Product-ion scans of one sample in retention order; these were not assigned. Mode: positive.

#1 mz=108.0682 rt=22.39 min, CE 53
#mass,RA
98.1144,37
63.0000,100
51.9328,30

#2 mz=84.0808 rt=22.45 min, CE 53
#mass,RA
84.0809,100
56.0498,40

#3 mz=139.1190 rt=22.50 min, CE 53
#mass,RA
122.0681,26
92.1103,100
92.0050,25
92.0002,24
74.0145,16

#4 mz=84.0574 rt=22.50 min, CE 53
#mass,RA
69.8720,29
67.6211,27
56.0497,100

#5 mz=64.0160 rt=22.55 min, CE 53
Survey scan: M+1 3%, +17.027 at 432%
#mass,RA
64.0183,100
52.8932,45

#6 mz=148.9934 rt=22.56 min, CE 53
#mass,RA
117.4214,96
112.2992,85
109.8719,83
107.1848,82
102.6003,84
84.5522,100
69.4106,73
67.7780,74
66.6402,76
63.5749,84
52.7889,67
52.1644,74

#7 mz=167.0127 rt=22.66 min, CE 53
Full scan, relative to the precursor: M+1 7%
#mass,RA
121.0843,100
84.9270,16
53.6101,15

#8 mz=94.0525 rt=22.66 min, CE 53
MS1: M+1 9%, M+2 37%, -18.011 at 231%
#mass,RA
91.6654,70
78.5220,72
66.1481,66
60.3967,63
57.7499,60
52.0187,100

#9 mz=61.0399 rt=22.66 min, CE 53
#mass,RA
61.0400,100
56.5724,13
55.2154,11

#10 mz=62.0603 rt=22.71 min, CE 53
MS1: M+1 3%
#mass,RA
62.0603,100
53.0367,10
52.3683,10
50.5856,10

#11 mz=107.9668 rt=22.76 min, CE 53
#mass,RA
92.0044,44
72.0809,36
62.9998,100

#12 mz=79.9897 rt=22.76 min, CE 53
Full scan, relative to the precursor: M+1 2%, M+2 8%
#mass,RA
74.6315,100
74.4415,89
63.5994,92
56.4335,87
54.0786,91
53.6776,95
53.5361,90

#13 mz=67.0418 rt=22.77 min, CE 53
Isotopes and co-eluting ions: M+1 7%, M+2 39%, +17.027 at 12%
#mass,RA
59.3253,83
51.0755,85
50.3586,100

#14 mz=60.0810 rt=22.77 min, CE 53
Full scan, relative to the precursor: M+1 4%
#mass,RA
60.0811,100
60.0559,3
60.0447,6

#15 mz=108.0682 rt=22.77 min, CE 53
#mass,RA
80.8421,26
66.5263,26
62.9998,100
60.1686,22
55.4848,23
51.3484,20

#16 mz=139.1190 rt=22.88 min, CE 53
#mass,RA
122.0684,18
121.0396,29
98.0685,15
92.1103,100
92.0020,23
53.0173,14

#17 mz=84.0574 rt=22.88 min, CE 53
#mass,RA
66.1076,36
64.5207,35
58.8299,41
56.0500,100
51.4428,34

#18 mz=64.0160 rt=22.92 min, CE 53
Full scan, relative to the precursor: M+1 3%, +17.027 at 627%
#mass,RA
64.0183,100
59.9074,39
59.7871,40
52.6922,38

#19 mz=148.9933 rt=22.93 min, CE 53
#mass,RA
86.9507,85
83.1597,86
79.8344,94
78.8964,100
78.5241,86
58.7830,84
50.5986,84

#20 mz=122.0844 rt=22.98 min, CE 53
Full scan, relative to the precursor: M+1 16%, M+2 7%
#mass,RA
112.3944,18
93.4478,20
77.0914,100
70.9656,18
59.4689,19
59.0680,40

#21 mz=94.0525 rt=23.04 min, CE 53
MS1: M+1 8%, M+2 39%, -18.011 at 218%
#mass,RA
92.0025,100
91.1359,70
84.3582,66
63.4213,59
56.1478,60
52.6348,67
52.0187,84

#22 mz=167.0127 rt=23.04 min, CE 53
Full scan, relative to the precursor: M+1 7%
#mass,RA
157.4090,14
146.8025,12
121.0842,100
104.0578,36
100.7408,14
84.7522,13
75.7658,13
58.1564,14
53.1524,11
52.3331,11

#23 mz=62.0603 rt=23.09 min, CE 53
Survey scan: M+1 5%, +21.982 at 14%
#mass,RA
62.0604,100
57.2518,10
57.1222,10
52.7916,11
51.2973,12

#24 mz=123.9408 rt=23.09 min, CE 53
#mass,RA
96.0446,31
77.0913,100
59.0678,26

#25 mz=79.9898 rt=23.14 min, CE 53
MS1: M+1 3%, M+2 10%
#mass,RA
59.8152,86
55.6339,93
55.3193,100

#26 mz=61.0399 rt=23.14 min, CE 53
#mass,RA
61.0399,100
54.4325,11
53.8800,11
52.5853,12

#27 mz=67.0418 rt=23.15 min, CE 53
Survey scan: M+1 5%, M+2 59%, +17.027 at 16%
#mass,RA
61.2191,100
54.5313,98

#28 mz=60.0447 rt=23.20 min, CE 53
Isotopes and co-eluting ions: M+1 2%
#mass,RA
60.0811,100
60.0560,2
60.0448,4

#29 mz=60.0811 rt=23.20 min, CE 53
#mass,RA
60.0811,100
60.0560,1
60.0447,6

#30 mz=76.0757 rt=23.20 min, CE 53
#mass,RA
76.0759,19
72.4859,9
58.0655,100
54.2439,8

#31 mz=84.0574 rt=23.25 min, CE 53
#mass,RA
56.0499,100

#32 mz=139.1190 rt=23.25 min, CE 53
#mass,RA
121.0397,28
117.3495,19
92.1100,100
64.5955,17
52.0505,16

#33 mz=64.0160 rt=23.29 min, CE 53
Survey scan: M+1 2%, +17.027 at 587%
#mass,RA
64.0185,100

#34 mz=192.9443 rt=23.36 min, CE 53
#mass,RA
178.8781,71
152.0654,100
142.9635,71
95.0485,64
92.0026,83
67.9519,59
54.0200,70

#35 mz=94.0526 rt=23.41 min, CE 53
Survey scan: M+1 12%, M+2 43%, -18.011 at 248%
#mass,RA
71.2619,52
68.9299,51
53.9157,61
52.5384,54
52.0185,100

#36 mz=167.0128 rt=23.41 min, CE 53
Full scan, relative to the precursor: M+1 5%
#mass,RA
121.0841,100
104.0576,30
92.0033,31
53.9186,17

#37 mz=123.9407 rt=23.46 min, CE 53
#mass,RA
116.0131,26
101.9191,27
77.0912,100

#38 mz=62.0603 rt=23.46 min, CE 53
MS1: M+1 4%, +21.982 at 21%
#mass,RA
62.0604,100
61.7965,10

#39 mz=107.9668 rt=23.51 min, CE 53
#mass,RA
92.0049,40
92.0003,30
72.0810,23
62.9998,100

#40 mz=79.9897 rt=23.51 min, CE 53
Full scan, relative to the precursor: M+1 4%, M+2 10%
#mass,RA
71.6990,100
62.0303,100

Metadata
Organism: Mus musculus
Instrument: Thermo Q Exactive Orbitrap
Treatment: vehicle (saline)
Time: 4 h after injection
Material: duodenum intestinal content
Sample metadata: treatment group: Vehicle; sample source: Intestinal content; chromatography: HILIC; Merck SeQuant ZIC-HILIC (150 x 2.1 mm, 5 µm)
Project: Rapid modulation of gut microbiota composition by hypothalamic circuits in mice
